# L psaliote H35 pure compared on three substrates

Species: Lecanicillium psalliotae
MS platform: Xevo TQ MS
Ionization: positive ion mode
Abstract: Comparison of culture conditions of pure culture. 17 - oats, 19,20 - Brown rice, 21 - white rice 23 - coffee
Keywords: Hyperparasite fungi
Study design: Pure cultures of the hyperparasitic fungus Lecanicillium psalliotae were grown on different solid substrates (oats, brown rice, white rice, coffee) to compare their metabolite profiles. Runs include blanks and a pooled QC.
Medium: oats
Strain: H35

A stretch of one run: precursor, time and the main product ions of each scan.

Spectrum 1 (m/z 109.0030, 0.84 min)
strong (>30%): 82.0366 83.0197 94.0266
medium (5-30%): 82.0437 94.0717

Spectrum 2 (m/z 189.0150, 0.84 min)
strong (>30%): 80.9629 93.0557 113.9389 116.9573 118.0868 126.0196 126.9673 146.0581 146.9837 147.0077 148.9550 150.0791 150.9802 151.0220 154.9053 161.0811 163.0480 168.0308 173.0929 174.0258 175.0464
medium (5-30%): 96.9588 109.9458 120.9886 123.0425 149.0186 151.0057 171.0289

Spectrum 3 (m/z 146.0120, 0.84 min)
strong (>30%): 93.0327 96.9574 119.0687 121.0285 128.0463 128.9498 128.9888 130.0114
medium (5-30%): 61.0139 88.9834 105.0731 118.0364 120.0435 120.0778 121.0668 122.0600 127.0600

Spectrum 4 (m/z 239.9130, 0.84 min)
strong (>30%): 112.9679 156.9585 160.9327 163.9970 177.9630 181.9998 197.9913 198.9810 199.0176
medium (5-30%): 98.9794 118.9253 129.9677 137.9683 154.9798 157.0921 160.9563 165.9535 170.9703 178.0690 179.9800 181.0917 195.0389 197.9620 197.9782 201.9515 222.0851 222.9696 224.0100

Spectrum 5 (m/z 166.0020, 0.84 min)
strong (>30%): 124.9695 128.9498 148.0387
medium (5-30%): 53.9407 55.9343 55.9886 75.0222 80.9429 83.9307 96.9529 96.9621 99.9459 113.0755 122.0559 123.0640 123.9558 124.0507 126.0469 127.9598 128.9592 144.9591 145.0701 145.1125 150.0555 151.0311 151.0464 151.0857 157.0119

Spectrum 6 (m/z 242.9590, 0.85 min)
strong (>30%): 101.9812 156.9761 202.9919 204.0350 209.9946
medium (5-30%): 107.0783 125.9624 155.0114 157.8717 160.9687 164.9523 166.0091 183.0126 183.9430 184.1234 200.9978 201.0431 201.0695 201.8581 201.8737 202.9783 224.0288 225.0260 226.0780 226.1357 228.0120 228.1214 229.9670

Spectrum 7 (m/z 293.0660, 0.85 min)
strong (>30%): 136.0626 168.9721 184.9675 207.9930 247.0610 250.9749 251.0726 252.9630 252.9976 253.0313 253.9770 255.9925
medium (5-30%): 143.0141 201.0475 205.9787 208.0160 212.9533 227.0231 230.9965 235.9665 246.0815 249.0399 252.0264 253.0902 254.9828 255.0065 274.1021 275.0583

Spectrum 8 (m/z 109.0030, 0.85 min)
strong (>30%): 82.0406 94.0321

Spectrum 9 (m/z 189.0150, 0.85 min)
strong (>30%): 107.9624 109.9521 110.9688 130.0470 131.9474 141.9617 145.0037 146.9776 150.9682
medium (5-30%): 100.0417 121.9689 124.0259 133.0776 140.0400 147.9364 149.9530 149.9687 150.0269 150.0504 151.0231 155.0303 156.0362 161.0617 172.0347 173.0691 174.0377 174.0540 174.0742

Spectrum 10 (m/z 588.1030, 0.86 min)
strong (>30%): 250.0011 322.0225
medium (5-30%): 136.0622 189.9804 248.9995 260.9949 262.0016 263.0088 276.9910 278.0003 291.0067 303.0034 304.0092 323.0221 324.0330 339.0294 340.0262 381.0347 394.0401 416.0345 453.0533 456.0709 457.0759
weak (<5%): 191.9983 235.9851 248.0039 317.9037 393.0317

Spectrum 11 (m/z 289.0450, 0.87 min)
strong (>30%): 111.0495 113.9692 123.0410 128.9914 137.9626 152.0485 180.0394 182.9910 189.9416 192.0889 198.0325 201.9648 205.0192 206.9742 207.0681 213.0298 227.9724 232.9977 247.9693 248.9890 250.0049 251.0343 252.0326 269.9759 270.9499 271.9398 273.1170 274.0471

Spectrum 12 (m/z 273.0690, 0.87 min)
strong (>30%): 191.0338 191.9917 234.9803 235.9642 258.1298
medium (5-30%): 112.0536 142.0707 152.0698 156.0677 166.9689 171.9761 173.8685 184.8605 189.9639 192.9355 193.9519 198.0441 201.0497 208.9809 212.1286 212.9605 213.0929 230.1359 234.9580 235.9997 254.0067 255.1067 256.1198

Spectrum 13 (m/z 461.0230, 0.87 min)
strong (>30%): 250.0031 322.0229 323.0271
medium (5-30%): 136.0619 189.9797 191.9991 197.0204 207.9877 211.9680 262.0047 273.9339 275.0187 277.9995 284.0274 285.0369 289.7773 302.0240 324.0211 329.0026 333.0054 335.0558 351.0122 358.0169 370.0061 375.0176 390.8535 442.0364
weak (<5%): 308.9485

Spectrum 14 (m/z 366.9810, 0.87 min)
strong (>30%): 250.0001 322.0240
medium (5-30%): 189.9801 190.9876 191.9958 198.9639 207.9882 235.9805 248.9982 250.9989 261.0049 262.0004 265.0030 276.0092 278.0017 279.0157 280.0018 289.9926 290.1016 303.0128 304.0071 304.0213 320.0284 323.0231 326.9662 327.0651 331.9726 349.9816

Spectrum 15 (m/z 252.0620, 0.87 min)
strong (>30%): 136.0628 166.9542 212.9637
medium (5-30%): 123.9474 126.1044 166.9809 167.0165 167.9590 168.9719 168.9980 170.9506 170.9987 182.9732 184.9656 192.9594 192.9801 193.0992 194.0782 207.0611 207.0717 208.0844 211.0672 214.0405 214.9511 227.0844 234.0380 237.0432
weak (<5%): 232.9212

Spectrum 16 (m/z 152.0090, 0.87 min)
strong (>30%): 135.0304 136.0158
medium (5-30%): 72.9394 110.0355 113.9638 136.0362
weak (<5%): 108.0195 109.0516 123.0363 133.0166 136.0685

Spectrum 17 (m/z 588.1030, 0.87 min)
strong (>30%): 322.0220
medium (5-30%): 136.0614 248.9953 250.0006 262.0058 276.9926 323.0251 324.0229 339.0261 393.0360 453.0581 457.0745
weak (<5%): 232.9981 235.9818 261.9921 276.0192 277.9960 291.0023 303.0151 320.0311 340.0327 381.0372 382.0416 394.0466 422.0439 423.0445 456.0756 498.0844

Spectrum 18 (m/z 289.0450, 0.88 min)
strong (>30%): 142.0974 144.1118 149.0932 177.9510 183.0148 194.0714 198.1054 205.0030 205.9789 205.9982 207.9880 209.9825 212.9831 234.0057 247.9999 248.9966 249.0418 249.8743 249.9836 250.0068 250.9749 251.0516 251.9799 261.9993 263.0519 269.9813 270.9732 274.0690

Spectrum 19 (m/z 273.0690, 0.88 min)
strong (>30%): 139.0594 189.9757 191.0329 234.9855
medium (5-30%): 129.0494 148.9551 166.9634 168.9734 169.0699 172.8571 173.8724 189.9595 190.9474 191.9939 192.0301 193.9517 193.9889 197.0028 197.1145 210.1145 230.1388 234.9532 234.9729 235.9981 247.0579 255.1057 258.1311 273.0706

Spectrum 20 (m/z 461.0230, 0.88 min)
strong (>30%): 250.0014 322.0222
medium (5-30%): 136.0601 189.9765 191.9970 207.9987 249.0017 262.0056 263.0057 271.0532 276.0177 323.0080 323.0303 368.8032 419.9767 420.0006 443.0667
weak (<5%): 126.9686 219.9878 277.9832 278.0003 280.9665 331.0077 340.0508 371.0225 387.1401 404.9682 442.1424

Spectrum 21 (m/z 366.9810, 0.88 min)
strong (>30%): 250.0001 322.0226
medium (5-30%): 188.9800 189.9791 190.9848 191.9989 207.9903 219.9888 235.9910 244.8592 245.0004 248.9996 249.0209 251.0035 256.9404 262.0008 263.9821 274.0017 275.0042 276.0163 282.1335 320.0259 321.0194 323.0249 324.0162 326.9641 326.9770 331.9728

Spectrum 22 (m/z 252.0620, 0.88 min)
strong (>30%): 136.0618 166.9546
medium (5-30%): 137.0667 168.9678 184.9630 194.9502 194.9626 196.9359 206.9678 210.9796 212.0213 212.9539 212.9676 213.0326 214.9858
weak (<5%): 131.0130 149.9718 155.0058 169.9053 172.9631 173.0561 177.0882 181.9969 182.9695 197.0060 209.0286 210.9621 211.9752

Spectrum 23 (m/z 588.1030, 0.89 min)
strong (>30%): 322.0233
medium (5-30%): 136.0628 248.9931 250.0028 262.0022 277.9977 291.0025 323.0289 324.0316 339.0266 340.0280 381.0346 393.0364 394.0437 457.0815 588.1063
weak (<5%): 189.9805 207.9920 235.9851 261.0065 263.0102 321.0160 324.0078 367.0387 453.0515 453.0714 454.0629 458.0845

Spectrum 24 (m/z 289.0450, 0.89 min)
strong (>30%): 109.0591 125.9990 160.9972 206.9664 206.9823 207.9947 208.9928 228.0615 247.9749 248.0047 248.9911 249.0352 251.9801 255.0519 262.0090 269.9760 270.9780 274.0706
medium (5-30%): 122.9445 165.9572 191.0354 204.9703 209.9779 213.8688 232.9705 235.9782 250.9856 271.1493

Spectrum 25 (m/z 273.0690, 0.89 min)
strong (>30%): 190.9975 191.0327 191.9961 193.9534 213.0929 217.8622 230.1381 235.9836 258.1364
medium (5-30%): 127.0394 128.0744 139.0587 142.0685 149.9679 155.9838 157.0145 157.9630 172.8618 185.8655 190.8707 192.0413 211.0063 212.0965 230.9881 231.9889 232.9811 255.0904 256.1145

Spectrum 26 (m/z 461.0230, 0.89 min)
strong (>30%): 322.0253
medium (5-30%): 207.9907 234.9875 245.0129 247.0012 249.0024 249.9907 250.0052 250.9792 262.0036 264.0137 277.9876 290.0635 291.9614 303.0139 306.9280 312.0263 314.0127 320.0356 328.0072 338.7655 339.9334 344.9962 368.8045 417.0780 418.0688 419.2098 420.0078

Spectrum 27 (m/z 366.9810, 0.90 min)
strong (>30%): 248.9944 249.9992 322.0240
medium (5-30%): 145.1003 189.9823 190.9883 191.9964 207.9854 207.9971 220.0014 234.9775 235.9893 238.8889 246.0123 260.9997 261.9519 261.9909 262.0053 263.0028 275.0065 276.0150 277.9981 278.0296 303.0063 320.0239 323.0238 326.0166 326.9679

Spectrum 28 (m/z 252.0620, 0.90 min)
strong (>30%): 136.0616
medium (5-30%): 137.0590 137.0687 166.9519 184.9634 192.9785 212.9705 214.9460 234.0794 234.9763
weak (<5%): 115.9596 123.9515 142.0126 167.0010 167.0148 167.0309 169.0394 171.9471 173.8680 184.9510 191.9813 197.0517 207.9483 210.9641 212.9551 212.9997 215.1018 234.9964

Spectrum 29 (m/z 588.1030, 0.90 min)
strong (>30%): 322.0234
medium (5-30%): 235.9866 248.9954 250.0020 262.0051 277.9995 291.0053 303.0029 321.0152 323.0260 324.0245 339.0253 393.0367 394.0418 457.0792 498.0882 588.1084
weak (<5%): 136.0638 207.9906 232.9987 248.0092 260.9957 263.0143 304.0139 422.0427 424.0372 453.0613 454.0581

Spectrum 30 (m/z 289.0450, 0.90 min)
strong (>30%): 126.9664 138.9699 148.0535 164.8756 179.0357 190.9408 191.9942 199.9979 205.9750 206.9836 207.0308 207.9946 216.9885 219.9256 227.0976 231.9423 238.9132 246.0515 250.9948 261.9998 263.0626 264.0506 269.9738 270.9627 270.9810 274.0493 274.0639 275.0477

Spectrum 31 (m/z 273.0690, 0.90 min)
strong (>30%): 139.0592 191.0356 191.9963
medium (5-30%): 131.9572 142.0716 161.0739 165.9682 169.0690 173.8701 189.9790 190.0558 191.9693 192.9843 193.9731 193.9989 194.9631 207.9884 214.0363 230.1310 230.1445 230.8654 241.0488 247.0412 247.0632 250.1908 255.0614 255.1100 258.1398

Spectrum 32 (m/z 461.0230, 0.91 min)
strong (>30%): 136.0628 182.1357 238.8883 250.0097 275.0146 286.0161 292.1116 301.0495 322.0191 322.0383 419.9907 423.1533
medium (5-30%): 159.9709 207.9928 211.0508 252.1111 273.9772 275.1918 277.8026 285.8792 323.0067 323.0315 332.0178 348.9931 350.0123 367.8005 419.0200 420.1228

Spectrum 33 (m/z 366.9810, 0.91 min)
strong (>30%): 191.9982 248.9961 250.0022 262.0018 322.0232
medium (5-30%): 135.0553 189.9805 190.9870 207.9902 233.0020 234.9833 235.9877 248.0176 250.9979 275.0071 277.9976 289.9985 294.0189 303.0042 320.0233 321.0209 323.0269 324.0223
weak (<5%): 219.9809 252.1022 262.9987 276.0237 327.9886

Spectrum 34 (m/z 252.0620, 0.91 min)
strong (>30%): 136.0628
medium (5-30%): 82.9622 123.9481 137.0675 152.0488 154.0356 166.9549 166.9923 167.0156 168.9700 169.9883 192.9805 193.9837 196.9357 206.9793 208.0880 213.0327 213.9998
weak (<5%): 96.9420 166.9434 184.0396 195.0749 195.9246 207.9838 209.9997 211.0135 233.0140 252.0634

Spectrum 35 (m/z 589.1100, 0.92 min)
strong (>30%): 322.0235
medium (5-30%): 136.0622 191.9979 235.9885 248.9951 250.0020 262.0016 263.0101 304.0128 323.0250 324.0257 339.0258 394.0441 457.0770 589.1170
weak (<5%): 273.9932 277.9935 292.0039 303.0058 325.0285 340.0361 381.0377 393.0399 395.0454 422.0358 423.0446 453.0564 458.0865

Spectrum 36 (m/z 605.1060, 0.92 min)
strong (>30%): 262.0027 278.0007 291.0021 322.0243 323.0268 341.0295 473.0572
medium (5-30%): 136.0652 160.8007 234.0511 264.9808 266.0069 273.9994 289.9992 297.8933 302.9737 306.0037 310.0670 321.0353 322.0014 339.0372 341.0111 354.0375 406.9722 463.5582 473.0852 474.0570 561.1075

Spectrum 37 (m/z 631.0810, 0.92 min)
strong (>30%): 453.0300 481.0326 613.0771
medium (5-30%): 152.0591 243.9850 249.9989 268.1198 284.0116 321.0295 322.0214 377.0529 381.0399 409.0583 449.0625 453.0554 454.0302 463.0189 482.0274 482.0540 483.0422 498.0332 499.0301 553.0668 585.0811 612.0752 614.0756 615.0753 631.0838

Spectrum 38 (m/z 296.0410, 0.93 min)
strong (>30%): 143.0127 144.0242 166.9614 169.0260 186.9703 197.8673 197.9166 212.9888 213.0097 214.0163 214.9129 251.0892 256.0415 257.0316 281.0479
medium (5-30%): 95.0495 138.9824 161.9246 180.8642 211.0651 211.9966 217.9864 248.0783 254.0056 254.0804 256.9973 258.1528 277.0287

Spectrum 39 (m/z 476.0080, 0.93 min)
strong (>30%): 136.0580 192.0058 248.9957 249.9954 303.0073 322.0224 345.0060
medium (5-30%): 190.9836 207.9901 211.9758 218.9880 243.0034 245.9758 251.0065 275.0142 276.9926 297.9873 304.0116 320.0225 324.0232 327.0297 327.9871 328.9693 342.1068 373.9997 382.0173 386.0109 422.1267

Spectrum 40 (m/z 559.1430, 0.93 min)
strong (>30%): 136.0623 274.0512 310.0699 310.0993 352.0857 364.0827 394.0889
medium (5-30%): 199.0157 199.9810 220.0329 234.0619 238.0569 248.0360 250.0056 262.0484 275.0103 293.0515 322.0233 365.0794 388.0198 395.0899 398.0282 415.8561 424.0942 425.1089 425.9016 426.1546 543.2694

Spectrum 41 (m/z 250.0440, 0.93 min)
strong (>30%): 136.0606
medium (5-30%): 119.0408 137.0684 140.9643 152.0539 166.9832 168.9632 178.0681 190.9802 191.9984 192.9815 192.9907 193.9868 202.0701 207.9922 208.0783 208.9793 211.0630 214.0834 223.9768 232.0782 232.0922 234.0777
weak (<5%): 150.0482 207.0659 213.0125 214.0745 223.1451

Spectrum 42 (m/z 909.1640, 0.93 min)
strong (>30%): 434.9593 642.0294 643.0364
medium (5-30%): 322.0299 435.9666 507.9880 510.9956 511.9922 526.9901 534.9411 552.9999 554.0251 567.9870 580.9995 641.0544 644.0091 644.0304 644.0607 645.0497 677.4089
weak (<5%): 152.0498 304.0009 447.9570 496.1785 503.0488 536.9874 593.9873 661.9782

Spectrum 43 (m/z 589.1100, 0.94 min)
strong (>30%): 322.0230
medium (5-30%): 136.0624 189.9809 191.9968 248.9947 250.0018 262.0036 303.0063 323.0259 324.0249 339.0275 340.0305 393.0382 394.0437 457.0795 589.1168
weak (<5%): 207.9898 235.9833 251.0012 276.9904 278.0027 289.9975 291.0033 321.0244 422.0421 423.0429 453.0513 498.0809

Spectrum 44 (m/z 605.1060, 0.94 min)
strong (>30%): 322.0245 473.0714 474.0766
medium (5-30%): 136.0635 192.9989 207.9930 223.9953 249.9875 250.0041 250.0594 251.9928 263.0016 277.9910 304.0155 319.0011 333.9521 339.0350 341.0358 342.0419 383.0443 393.0388 396.0264 398.1685 418.8360 426.1443 429.0670 497.0907 558.1661

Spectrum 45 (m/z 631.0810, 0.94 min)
strong (>30%): 453.0425 481.0320 482.0345 613.0786
medium (5-30%): 136.0633 189.9781 261.0042 322.0175 322.0329 323.0279 336.0324 337.0387 368.0308 377.0402 378.0417 449.0558 453.0270 454.0362 481.0713 483.0447 483.0821 498.0280 499.0420 500.0300 521.6886 614.0745 616.0749 631.0767

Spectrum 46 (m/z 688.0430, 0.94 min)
strong (>30%): 322.0198 510.9949 511.9907 642.0363 643.0377 644.0464 645.0269
medium (5-30%): 250.0004 258.0891 324.0240 355.0681 356.0659 393.9482 396.9738 405.0462 419.9906 434.9493 435.9703 438.9119 449.0010 460.9889 507.9844 509.0018 529.9995 530.9330 553.0063 554.0062 564.0023

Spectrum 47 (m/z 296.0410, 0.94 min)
strong (>30%): 122.0714 129.9380 136.0628 143.8788 146.0548 154.9104 168.8636 183.0431 184.8952 187.0734 201.0507 209.0525 213.8942 223.8937 226.8639 237.9405 250.0063 251.0545 254.0013 256.1357 256.2590 257.0240 259.0251 259.0862 277.1086 278.0876 278.2174 281.0602

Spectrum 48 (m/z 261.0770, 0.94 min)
strong (>30%): 150.9907 161.9924 173.1245 189.9776 199.9678 201.1222 203.0674 218.1053 219.0009 222.9920
medium (5-30%): 122.9497 144.1026 148.9961 149.9198 157.0697 160.9738 176.0701 177.9545 182.9764 214.1085 220.0416 220.9801 222.9275 223.9776 242.0965 243.1004 245.0394 246.9803

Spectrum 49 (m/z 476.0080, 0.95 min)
strong (>30%): 322.0283 345.0066
medium (5-30%): 183.9600 192.9749 206.9978 207.9687 207.9938 211.0247 220.0105 250.0049 262.0013 262.0183 274.0061 276.9880 278.0019 289.9095 312.9186 320.0405 332.9193 343.9901 344.0231 367.3089 372.0104 374.9685 388.0719 416.9318 432.0231 435.1909

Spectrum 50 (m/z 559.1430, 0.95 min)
strong (>30%): 103.0050 136.0660 152.0585 262.0454 274.0486 310.0624 310.0795
medium (5-30%): 196.0384 204.9899 233.0393 248.0362 250.0044 259.0266 262.0638 268.1074 274.0063 292.0616 304.0604 311.0190 311.0788 352.0880 376.0892 395.0934 406.1082 426.0691 433.0701 468.0181 478.0813

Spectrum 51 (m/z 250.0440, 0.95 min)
strong (>30%): 136.0621
medium (5-30%): 137.0586 148.0641 178.0750 189.9822 192.9810 207.9862 208.9887 210.9928 232.0775 232.0936 234.1166
weak (<5%): 164.9704 165.9113 174.0491 184.9476 184.9712 184.9917 193.0497 193.9027 194.1152 194.9548 202.0737 205.0180 205.9729 207.9998 212.9826 233.0865
